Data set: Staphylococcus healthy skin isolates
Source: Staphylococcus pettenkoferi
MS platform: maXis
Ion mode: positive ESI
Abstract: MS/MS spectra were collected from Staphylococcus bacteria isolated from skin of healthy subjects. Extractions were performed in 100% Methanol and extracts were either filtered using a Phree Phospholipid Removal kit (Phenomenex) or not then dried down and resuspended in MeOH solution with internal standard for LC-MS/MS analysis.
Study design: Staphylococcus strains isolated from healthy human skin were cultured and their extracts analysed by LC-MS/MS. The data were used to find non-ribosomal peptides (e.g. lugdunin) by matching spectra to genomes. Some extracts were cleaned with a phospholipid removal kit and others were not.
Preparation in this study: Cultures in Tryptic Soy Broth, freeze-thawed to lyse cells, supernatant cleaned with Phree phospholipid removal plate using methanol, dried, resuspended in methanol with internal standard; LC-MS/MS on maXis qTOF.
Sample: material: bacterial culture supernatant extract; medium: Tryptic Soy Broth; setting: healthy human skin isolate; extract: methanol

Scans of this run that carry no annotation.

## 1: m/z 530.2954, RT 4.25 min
84.041; 16 / 86.095; 16 / 116.073; 13 / 120.067; 17 / 127.079; 26 / 136.078; 15 / 155.082; 24 / 166.097; 17 / 201.118; 16 / 201.132; 18 / 227.130; 14 / 229.157; 88 / 231.068; 13 / 239.105; 17 / 243.152; 17 / 244.120; 15 / 245.103; 15 / 249.087; 13 / 258.126; 12 / 271.141; 33 / 272.064; 12 / 272.145; 13 / 302.163; 20 / 316.203; 13 / 333.112; 13 / 337.217; 14 / 342.167; 15 / 343.192; 13 / 371.162; 18 / 380.169; 13 / 380.195; 20 / 410.146; 13 / 421.251; 14 / 527.276; 28 / 528.285; 30 / 530.302; 100

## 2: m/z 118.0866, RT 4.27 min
118.023; 12 / 118.040; 11 / 118.088; 100

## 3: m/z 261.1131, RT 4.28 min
107.050; 96 / 110.073; 71 / 120.082; 61 / 131.055; 72 / 136.071; 100 / 166.090; 63 / 167.036; 71 / 190.037; 68 / 214.112; 25 / 215.157; 97 / 241.038; 43 / 259.106; 49

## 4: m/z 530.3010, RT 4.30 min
86.096; 31 / 117.074; 14 / 121.086; 13 / 131.076; 17 / 147.077; 13 / 154.084; 16 / 155.083; 15 / 166.088; 34 / 199.064; 17 / 207.108; 13 / 211.140; 29 / 229.155; 61 / 230.102; 15 / 230.124; 15 / 230.165; 15 / 231.125; 14 / 264.159; 18 / 265.172; 15 / 266.129; 14 / 274.149; 12 / 295.088; 12 / 308.198; 12 / 316.179; 15 / 326.201; 13 / 335.185; 17 / 345.193; 16 / 372.194; 15 / 376.229; 17 / 394.184; 12 / 396.182; 21 / 396.252; 12 / 398.230; 21 / 399.205; 13 / 483.273; 20 / 508.093; 14 / 530.298; 100

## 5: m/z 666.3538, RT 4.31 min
136.078; 12 / 161.108; 14 / 165.038; 12 / 167.118; 12 / 169.132; 17 / 173.119; 19 / 179.115; 12 / 180.112; 15 / 183.126; 13 / 194.105; 13 / 196.124; 17 / 196.143; 14 / 201.051; 15 / 217.131; 15 / 228.090; 17 / 229.159; 42 / 239.184; 12 / 245.083; 12 / 245.116; 100 / 251.151; 12 / 279.176; 15 / 280.169; 21 / 281.098; 12 / 288.161; 12 / 326.203; 34 / 327.199; 21 / 333.209; 15 / 344.189; 16 / 345.160; 16 / 370.146; 12 / 387.182; 14 / 405.227; 12 / 408.135; 17 / 472.177; 11 / 500.179; 15 / 664.345; 32

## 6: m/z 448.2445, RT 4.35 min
101.079; 7 / 118.089; 14 / 119.085; 33 / 120.082; 100 / 183.090; 15 / 198.093; 8 / 209.100; 20 / 223.141; 10 / 227.099; 6 / 240.086; 15 / 240.116; 16 / 249.054; 28 / 253.132; 13 / 255.105; 19 / 258.105; 18 / 265.149; 42 / 268.171; 28 / 290.113; 21 / 314.184; 18 / 331.175; 49 / 331.297; 6 / 332.168; 62 / 349.145; 21 / 376.153; 15 / 377.169; 12 / 383.226; 9 / 387.229; 19 / 389.236; 16 / 402.130; 12 / 404.242; 15 / 411.174; 16 / 421.287; 14 / 431.189; 9 / 446.192; 8 / 446.278; 10 / 448.247; 12

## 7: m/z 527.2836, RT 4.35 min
116.074; 14 / 172.072; 14 / 174.096; 9 / 184.130; 15 / 189.035; 10 / 200.044; 11 / 200.070; 100 / 201.063; 13 / 209.139; 10 / 215.142; 12 / 226.111; 14 / 226.155; 11 / 229.153; 77 / 244.135; 10 / 245.068; 12 / 251.169; 15 / 256.122; 9 / 268.147; 10 / 271.141; 41 / 273.137; 10 / 284.141; 32 / 288.151; 9 / 293.156; 10 / 299.056; 10 / 299.089; 16 / 299.140; 98 / 300.144; 31 / 315.132; 9 / 318.902; 10 / 349.198; 9 / 361.179; 9 / 376.188; 11 / 391.207; 11 / 409.130; 11 / 410.293; 11 / 415.115; 11

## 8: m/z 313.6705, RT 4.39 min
86.097; 11 / 95.085; 9 / 116.072; 100 / 117.073; 7 / 118.959; 3 / 144.141; 3 / 156.083; 7 / 159.082; 8 / 160.072; 11 / 163.046; 6 / 175.058; 9 / 187.030; 6 / 195.140; 8 / 196.093; 9 / 200.148; 7 / 205.069; 6 / 206.037; 6 / 206.056; 10 / 210.141; 5 / 211.131; 6 / 220.045; 3 / 224.056; 2 / 231.119; 2 / 233.264; 2 / 268.090; 8 / 270.919; 7 / 273.143; 33 / 274.024; 3 / 274.136; 14 / 275.145; 5 / 277.217; 4 / 282.055; 6 / 301.130; 30 / 302.131; 4 / 311.256; 4 / 312.102; 3

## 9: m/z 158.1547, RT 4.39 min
102.091; 20 / 134.197; 4 / 158.156; 100

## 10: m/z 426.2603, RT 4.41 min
111.122; 13 / 116.056; 9 / 118.083; 9 / 148.082; 8 / 168.044; 7 / 184.138; 14 / 198.081; 9 / 201.121; 9 / 211.140; 8 / 215.086; 12 / 215.138; 100 / 216.142; 13 / 222.054; 9 / 229.046; 7 / 247.114; 10 / 273.196; 17 / 283.208; 8 / 293.144; 7 / 309.146; 7 / 309.187; 21 / 310.139; 9 / 310.168; 18 / 311.043; 4 / 316.163; 13 / 319.099; 8 / 329.146; 10 / 331.192; 7 / 336.162; 5 / 346.921; 8 / 359.197; 19 / 381.177; 6 / 397.177; 7 / 409.257; 7 / 424.192; 9 / 424.238; 8 / 426.265; 30

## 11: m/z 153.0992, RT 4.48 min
107.960; 100

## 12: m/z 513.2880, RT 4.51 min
103.076; 17 / 159.087; 19 / 170.047; 13 / 170.124; 12 / 171.148; 21 / 199.145; 20 / 209.085; 17 / 210.085; 21 / 213.117; 15 / 215.133; 14 / 217.136; 18 / 219.136; 16 / 226.147; 12 / 228.114; 19 / 229.146; 25 / 245.117; 100 / 246.119; 20 / 251.112; 17 / 261.159; 16 / 278.120; 16 / 295.154; 13 / 298.879; 24 / 299.243; 13 / 334.187; 15 / 339.148; 14 / 342.182; 29 / 377.290; 15 / 379.259; 14 / 393.198; 14 / 395.214; 15 / 412.244; 13 / 414.180; 13 / 427.265; 28 / 428.284; 15 / 475.246; 16 / 510.283; 17

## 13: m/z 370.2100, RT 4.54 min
86.098; 9 / 132.102; 4 / 133.111; 5 / 160.051; 10 / 171.019; 5 / 173.142; 6 / 183.150; 7 / 188.045; 7 / 199.072; 4 / 206.059; 24 / 207.063; 5 / 211.142; 9 / 219.077; 3 / 227.158; 4 / 229.095; 4 / 229.115; 5 / 229.156; 84 / 230.159; 11 / 231.160; 6 / 244.105; 3 / 273.137; 100 / 274.072; 4 / 274.135; 20 / 275.129; 4 / 276.071; 3 / 301.077; 4 / 301.129; 67 / 301.298; 2 / 301.683; 2 / 302.132; 5 / 305.035; 3 / 307.234; 3 / 329.158; 3 / 344.102; 2 / 366.674; 2

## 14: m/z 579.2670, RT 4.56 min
101.075; 21 / 103.060; 28 / 176.068; 17 / 192.078; 27 / 213.149; 14 / 223.138; 19 / 227.121; 20 / 229.150; 100 / 230.108; 16 / 235.112; 47 / 245.114; 20 / 247.111; 18 / 247.159; 19 / 251.141; 43 / 255.116; 22 / 257.126; 16 / 276.058; 18 / 279.130; 34 / 295.179; 20 / 300.123; 22 / 309.091; 21 / 310.223; 20 / 326.214; 16 / 331.208; 16 / 332.120; 19 / 350.167; 21 / 367.140; 20 / 383.215; 15 / 393.215; 15 / 427.203; 20 / 456.199; 23 / 464.262; 20 / 483.129; 16 / 504.315; 22 / 515.200; 22 / 577.349; 15

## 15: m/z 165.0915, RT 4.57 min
124.095; 14 / 146.084; 15 / 148.068; 8 / 165.094; 100

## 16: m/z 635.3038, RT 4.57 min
87.042; 14 / 171.147; 16 / 175.152; 12 / 199.140; 13 / 229.159; 13 / 230.115; 16 / 231.061; 13 / 233.135; 22 / 235.163; 13 / 240.112; 12 / 250.151; 14 / 256.111; 12 / 262.153; 17 / 266.129; 13 / 275.208; 14 / 314.175; 12 / 321.185; 13 / 323.166; 13 / 337.209; 14 / 342.168; 17 / 357.184; 100 / 358.186; 41 / 376.195; 19 / 430.196; 13 / 471.250; 17 / 489.961; 15 / 492.241; 17 / 499.186; 12 / 520.247; 76 / 521.248; 19 / 529.245; 17 / 546.280; 16 / 583.305; 15 / 602.297; 16 / 624.302; 18 / 635.307; 60

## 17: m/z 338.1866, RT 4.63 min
97.088; 13 / 130.054; 16 / 132.105; 13 / 165.139; 10 / 171.090; 7 / 171.112; 6 / 218.101; 7 / 226.156; 10 / 244.167; 18 / 247.106; 9 / 247.134; 23 / 247.176; 21 / 248.150; 12 / 271.077; 7 / 291.077; 8 / 299.113; 9 / 302.119; 6 / 329.177; 3 / 338.189; 100

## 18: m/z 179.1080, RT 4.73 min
154.894; 5 / 160.865; 10 / 172.948; 11 / 179.106; 100

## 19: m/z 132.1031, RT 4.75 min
86.096; 38 / 132.103; 100

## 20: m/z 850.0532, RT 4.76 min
210.056; 7 / 229.150; 6 / 236.959; 9 / 243.112; 8 / 243.940; 7 / 245.939; 8 / 248.920; 8 / 258.131; 9 / 258.981; 6 / 261.143; 14 / 297.929; 9 / 321.157; 7 / 329.974; 8 / 342.107; 8 / 344.174; 8 / 355.026; 8 / 358.995; 7 / 359.949; 8 / 371.127; 9 / 396.234; 7 / 429.936; 7 / 431.936; 8 / 444.257; 11 / 451.965; 7 / 469.220; 7 / 489.216; 8 / 563.975; 8 / 635.979; 7 / 649.354; 8 / 655.974; 7 / 676.001; 15 / 678.946; 9 / 807.913; 7 / 807.996; 100 / 809.013; 25 / 850.048; 41

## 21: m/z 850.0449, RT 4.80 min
199.188; 7 / 224.104; 8 / 228.905; 6 / 229.154; 6 / 245.952; 8 / 254.953; 6 / 262.186; 6 / 298.144; 6 / 299.936; 6 / 311.228; 7 / 317.892; 8 / 319.894; 9 / 319.939; 6 / 320.926; 12 / 326.221; 7 / 339.931; 6 / 341.189; 6 / 379.221; 6 / 391.937; 8 / 411.934; 6 / 431.923; 6 / 451.950; 12 / 458.196; 8 / 482.979; 8 / 543.957; 8 / 563.973; 9 / 621.661; 7 / 655.983; 7 / 675.984; 10 / 789.964; 9 / 807.919; 12 / 807.994; 100 / 808.998; 24 / 810.016; 7 / 848.232; 7 / 850.046; 46

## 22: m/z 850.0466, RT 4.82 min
168.076; 6 / 172.076; 5 / 193.992; 8 / 224.999; 7 / 234.975; 6 / 236.170; 5 / 243.948; 8 / 245.940; 6 / 280.098; 7 / 296.982; 7 / 299.929; 10 / 317.118; 6 / 339.929; 6 / 348.976; 6 / 353.172; 6 / 362.926; 5 / 385.158; 6 / 391.895; 6 / 431.864; 5 / 447.208; 5 / 447.257; 6 / 451.903; 6 / 451.963; 7 / 543.956; 10 / 563.969; 9 / 655.972; 7 / 675.951; 7 / 675.997; 7 / 676.984; 14 / 695.273; 5 / 766.018; 5 / 807.865; 9 / 807.919; 14 / 808.004; 100 / 809.003; 12 / 850.045; 16

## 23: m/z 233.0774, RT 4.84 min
110.109; 28 / 203.127; 23 / 203.253; 5 / 217.147; 41 / 233.081; 100

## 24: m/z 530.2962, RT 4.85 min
119.088; 31 / 134.076; 22 / 138.117; 27 / 166.085; 31 / 175.095; 26 / 187.063; 23 / 198.131; 30 / 223.136; 30 / 229.148; 100 / 230.111; 25 / 230.157; 20 / 231.137; 6 / 232.160; 16 / 239.105; 25 / 244.136; 30 / 259.914; 6 / 270.133; 20 / 281.112; 26 / 283.147; 26 / 284.139; 38 / 297.020; 14 / 302.142; 21 / 303.121; 16 / 303.146; 18 / 308.279; 24 / 309.207; 17 / 318.691; 9 / 330.969; 22 / 341.217; 15 / 383.176; 28 / 412.977; 9 / 416.408; 9 / 423.905; 17 / 491.208; 16

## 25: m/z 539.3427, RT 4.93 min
86.080; 14 / 86.095; 13 / 120.076; 17 / 151.077; 15 / 169.111; 21 / 199.110; 12 / 200.143; 20 / 205.005; 16 / 215.104; 13 / 215.138; 100 / 216.139; 24 / 217.142; 23 / 229.134; 14 / 229.161; 13 / 235.101; 12 / 235.144; 12 / 244.135; 19 / 248.894; 14 / 251.004; 13 / 262.123; 13 / 267.875; 13 / 279.151; 14 / 281.166; 14 / 295.164; 15 / 299.123; 12 / 325.185; 12 / 325.220; 18 / 331.192; 12 / 349.215; 12 / 393.207; 13 / 421.278; 22 / 441.186; 21 / 442.132; 12 / 479.267; 14 / 501.194; 16 / 519.064; 14

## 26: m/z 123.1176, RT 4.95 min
122.065; 24 / 123.032; 37 / 123.095; 69 / 123.117; 100

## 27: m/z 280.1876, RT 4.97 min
82.025; 8 / 120.075; 11 / 149.027; 8 / 185.105; 6 / 190.005; 3 / 215.059; 2 / 219.112; 14 / 225.113; 3 / 237.132; 9 / 242.120; 3 / 258.069; 7 / 260.252; 5 / 278.193; 19 / 280.187; 100

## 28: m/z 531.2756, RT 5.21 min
111.047; 4 / 119.086; 100 / 120.088; 8 / 133.067; 14 / 133.102; 1 / 135.082; 2 / 157.104; 1 / 217.096; 1 / 217.117; 1 / 235.146; 3 / 236.156; 1 / 237.165; 1 / 243.102; 2 / 247.140; 1 / 253.168; 1 / 261.111; 2 / 263.130; 19 / 264.125; 1 / 279.122; 4 / 281.139; 2 / 307.038; 1 / 307.126; 4 / 308.117; 2 / 397.151; 1 / 397.202; 11 / 398.201; 3 / 411.188; 3 / 412.178; 2 / 415.211; 3 / 416.230; 1 / 531.277; 27

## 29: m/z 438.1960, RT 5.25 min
151.094; 16 / 211.095; 11 / 211.143; 17 / 224.947; 13 / 299.142; 9 / 309.187; 13 / 326.217; 17 / 340.121; 12 / 372.202; 7 / 379.163; 8 / 380.884; 5 / 414.248; 9 / 424.990; 5 / 432.335; 3 / 434.150; 11 / 436.522; 9 / 438.201; 100

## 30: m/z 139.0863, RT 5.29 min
96.068; 19 / 109.073; 13 / 122.085; 16 / 126.043; 5 / 139.088; 100

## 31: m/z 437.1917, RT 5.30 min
178.079; 13 / 189.167; 15 / 239.038; 7 / 241.218; 9 / 257.878; 8 / 259.047; 8 / 271.970; 11 / 285.129; 7 / 297.228; 6 / 327.099; 8 / 377.073; 7 / 382.102; 7 / 417.004; 6 / 426.224; 7 / 432.431; 5 / 433.243; 4 / 437.195; 100

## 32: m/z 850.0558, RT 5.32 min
120.082; 8 / 236.922; 6 / 281.141; 6 / 309.953; 6 / 320.884; 6 / 334.144; 6 / 337.948; 6 / 339.898; 6 / 341.185; 8 / 344.954; 7 / 411.942; 6 / 412.193; 7 / 419.151; 7 / 429.033; 6 / 431.963; 7 / 437.148; 9 / 437.188; 18 / 438.180; 8 / 449.950; 6 / 451.971; 6 / 454.953; 6 / 471.965; 9 / 558.329; 8 / 563.948; 7 / 584.886; 8 / 620.944; 7 / 655.974; 8 / 675.814; 8 / 675.983; 11 / 676.956; 6 / 694.004; 6 / 761.443; 6 / 808.008; 100 / 809.003; 30 / 809.901; 6 / 850.044; 44

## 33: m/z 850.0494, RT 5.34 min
154.993; 12 / 178.009; 11 / 183.144; 13 / 234.087; 20 / 237.098; 14 / 245.935; 15 / 246.922; 12 / 247.933; 14 / 254.968; 14 / 299.934; 16 / 318.919; 10 / 357.970; 13 / 371.197; 10 / 426.734; 13 / 429.441; 15 / 429.952; 14 / 431.954; 11 / 438.172; 14 / 506.040; 12 / 527.279; 12 / 541.956; 17 / 543.940; 12 / 543.972; 20 / 563.883; 13 / 627.045; 14 / 656.013; 13 / 675.914; 19 / 675.998; 13 / 676.969; 15 / 730.393; 11 / 807.935; 37 / 808.008; 100 / 808.817; 12 / 808.948; 28 / 808.988; 38 / 850.044; 47

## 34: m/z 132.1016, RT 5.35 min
86.096; 29 / 87.026; 7 / 132.104; 100

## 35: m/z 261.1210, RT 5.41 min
120.090; 82 / 143.997; 46 / 169.916; 26 / 180.087; 64 / 221.083; 86 / 224.204; 71 / 227.136; 60 / 236.957; 60 / 244.082; 37 / 259.168; 65 / 259.255; 100

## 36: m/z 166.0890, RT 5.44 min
84.959; 59 / 120.054; 38 / 120.080; 100 / 120.983; 46 / 121.066; 28 / 135.080; 43 / 162.003; 62

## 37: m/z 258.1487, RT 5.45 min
155.102; 14 / 169.197; 18 / 170.092; 12 / 198.132; 11 / 202.095; 15 / 212.145; 32 / 219.111; 27 / 241.135; 14 / 258.152; 100

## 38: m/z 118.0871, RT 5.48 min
91.698; 6 / 118.087; 100

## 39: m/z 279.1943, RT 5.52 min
84.045; 100 / 142.952; 68 / 149.017; 52 / 193.165; 25 / 233.124; 70 / 235.225; 48 / 240.129; 71 / 257.109; 27 / 277.084; 21

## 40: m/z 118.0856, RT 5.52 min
101.716; 4 / 118.086; 100
